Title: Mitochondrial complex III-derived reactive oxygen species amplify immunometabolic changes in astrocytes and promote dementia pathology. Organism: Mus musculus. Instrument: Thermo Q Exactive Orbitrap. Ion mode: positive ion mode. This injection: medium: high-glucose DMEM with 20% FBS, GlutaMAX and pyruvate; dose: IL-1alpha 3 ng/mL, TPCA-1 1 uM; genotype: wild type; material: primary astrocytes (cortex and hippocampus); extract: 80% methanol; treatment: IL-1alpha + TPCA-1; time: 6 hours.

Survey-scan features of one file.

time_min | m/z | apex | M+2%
13.17 | 388.341 | 5.2e5 | -
13.22 | 508.002 | 1.4e7 | 3
13.22 | 570.998 | 5.5e6 | 16
13.22 | 529.970 | 4.2e6 | 15
13.22 | 83.060 | 2.7e6 | -
13.22 | 627.948 | 1.5e6 | 18
13.22 | 546.998 | 6.6e5 | 14
13.22 | 525.029 | 4.5e5 | -
13.24 | 212.095 | 4.6e6 | 5
13.24 | 165.051 | 2.6e6 | -
13.24 | 206.077 | 1.5e6 | 14
13.28 | 136.062 | 1.8e6 | -
13.30 | 584.088 | 2.6e6 | 5
13.30 | 405.009 | 2.0e6 | 3
13.32 | 422.035 | 1.4e6 | 3
13.34 | 278.063 | 4.3e5 | -
13.46 | 258.110 | 8.3e5 | -
13.50 | 277.102 | 8.4e5 | -
13.65 | 261.036 | 4.5e5 | -
13.70 | 274.014 | 4.9e5 | 5
13.78 | 613.158 | 7.7e6 | 10
13.78 | 189.159 | 3.4e6 | -
13.78 | 635.140 | 8.7e5 | 11
13.78 | 307.083 | 5.5e5 | -
13.86 | 147.076 | 4.9e6 | -
13.86 | 258.110 | 2.9e6 | -
13.86 | 132.077 | 2.1e6 | -
13.86 | 148.060 | 1.7e6 | -
13.86 | 104.107 | 1.5e6 | -
13.86 | 114.066 | 1.2e6 | -
13.86 | 162.076 | 7.4e5 | -
13.88 | 187.000 | 6.2e5 | -
14.17 | 355.018 | 8.4e5 | 3
14.21 | 142.948 | 4.4e5 | -
14.45 | 502.001 | 1.8e6 | 4
14.45 | 83.060 | 1.8e6 | -
14.45 | 484.975 | 1.2e6 | 3
14.45 | 547.971 | 8.2e5 | 13
14.45 | 523.971 | 4.4e5 | 12
14.57 | 118.086 | 7.5e6 | -
14.57 | 258.109 | 1.5e6 | -
14.57 | 132.077 | 9.7e5 | -
14.57 | 114.066 | 5.6e5 | -
14.57 | 104.107 | 5.4e5 | -
14.64 | 133.097 | 2.5e6 | 1
14.68 | 483.991 | 1.5e6 | 3
14.72 | 116.070 | 1.3e6 | -
14.81 | 316.051 | 6.1e5 | 13
14.85 | 215.016 | 6.4e5 | -
14.87 | 104.070 | 1.1e6 | -
15.04 | 161.128 | 8.1e6 | -
15.04 | 144.102 | 1.2e6 | -
15.15 | 142.948 | 4.5e5 | -
15.20 | 246.181 | 1.9e6 | -
15.41 | 523.997 | 9.6e5 | 3
15.57 | 165.051 | 2.2e6 | -
15.65 | 152.047 | 8.3e5 | -
15.69 | 169.094 | 1.2e6 | -
15.71 | 83.060 | 1.7e6 | -
15.71 | 84.081 | 8.8e5 | -
15.73 | 258.110 | 6.8e5 | -
15.75 | 147.113 | 9.0e7 | -
15.75 | 130.086 | 2.0e7 | -
15.75 | 129.102 | 1.1e6 | -
15.75 | 358.200 | 7.4e5 | -
15.75 | 148.110 | 7.0e5 | -
15.75 | 598.067 | 5.3e5 | 7
15.78 | 293.218 | 4.8e5 | -
15.80 | 147.119 | 5.9e5 | 72
15.88 | 163.133 | 3.8e6 | -
15.88 | 147.117 | 6.1e5 | -
15.88 | 147.108 | 5.1e5 | -
15.88 | 147.120 | 4.4e5 | -
15.92 | 165.051 | 2.3e6 | -
15.96 | 114.091 | 9.9e5 | -
16.03 | 158.092 | 4.5e5 | -
16.05 | 83.060 | 1.8e6 | -
16.07 | 123.055 | 1.1e6 | -
16.22 | 158.092 | 7.5e5 | 5
16.24 | 175.119 | 1.0e8 | -
16.26 | 295.077 | 4.6e5 | -
16.28 | 130.097 | 4.9e5 | -
16.32 | 176.116 | 1.5e6 | -
16.32 | 197.100 | 1.3e6 | -
16.32 | 175.127 | 6.5e5 | -
16.37 | 175.112 | 6.1e5 | -
16.39 | 114.091 | 1.0e6 | -
16.39 | 186.034 | 5.5e5 | -
16.45 | 163.133 | 4.0e6 | -
16.45 | 81.045 | 4.3e5 | -
16.56 | 118.086 | 9.8e6 | -
16.56 | 258.110 | 7.4e6 | -
16.56 | 147.076 | 6.6e6 | -
16.56 | 130.050 | 3.4e6 | -
16.56 | 132.077 | 3.3e6 | -
16.56 | 165.051 | 2.8e6 | 14
16.56 | 114.066 | 2.1e6 | -
16.56 | 148.060 | 2.0e6 | -
16.56 | 162.076 | 2.0e6 | -
16.56 | 184.073 | 1.9e6 | -
16.56 | 104.107 | 1.6e6 | -
16.56 | 136.062 | 1.4e6 | -
16.56 | 152.047 | 1.1e6 | -
16.56 | 182.081 | 8.3e5 | -
16.56 | 171.113 | 7.3e5 | -
16.56 | 126.055 | 6.1e5 | -
16.66 | 189.134 | 1.3e6 | -
16.86 | 322.076 | 2.2e6 | 2
16.86 | 344.058 | 1.4e6 | 3
17.06 | 123.055 | 1.1e6 | -
17.43 | 142.948 | 5.9e5 | -
